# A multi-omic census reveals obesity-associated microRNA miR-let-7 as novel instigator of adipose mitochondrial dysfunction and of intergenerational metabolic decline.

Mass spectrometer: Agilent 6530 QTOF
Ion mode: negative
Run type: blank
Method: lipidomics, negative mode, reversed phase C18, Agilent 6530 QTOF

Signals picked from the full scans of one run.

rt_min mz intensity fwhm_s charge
2.65 179.059 1.2e3 14 -
2.66 269.250 1.5e3 5 -
2.66 1647.984 1.4e3 127 -
2.66 235.135 1.1e3 13 -
2.67 195.086 1.3e3 7 -
2.67 171.135 9.7e2 14 -
2.68 277.187 1.7e3 35 -
2.68 325.186 1.4e3 13 -
2.68 283.042 1.2e3 4 -
2.68 203.031 1.0e3 12 -
2.69 520.911 1.0e3 27 -
2.70 269.091 9.9e2 16 -
2.70 423.153 1.7e3 42 -
2.70 319.234 1.2e3 10 -
2.70 417.322 1.1e3 19 -
2.70 253.034 9.9e2 8 -
2.70 377.096 9.4e2 4 -
2.71 448.179 1.1e3 11 -
2.71 773.482 9.4e2 11 -
2.72 507.369 9.3e2 6 -
2.72 118.973 9.3e2 11 -
2.73 218.936 1.6e3 8 -
2.73 146.977 1.1e3 5 -
2.73 497.295 1.0e3 8 -
2.73 297.245 1.0e3 14 -
2.74 195.993 9.3e2 6 -
2.74 523.365 1.5e3 4 -
2.75 311.172 1.6e3 63 -
2.75 187.098 9.3e2 17 -
2.76 433.333 1.3e3 6 -
2.77 283.037 1.2e3 17 -
2.79 181.074 1.2e3 20 -
2.79 339.202 9.2e2 9 -
2.79 219.008 1.5e3 44 -
2.80 159.081 1.1e3 6 -
2.80 239.201 9.3e2 6 -
2.81 226.983 1.2e3 26 -
2.81 668.417 9.9e2 12 -
2.81 240.981 9.2e2 12 -
2.81 482.150 9.2e2 20 -
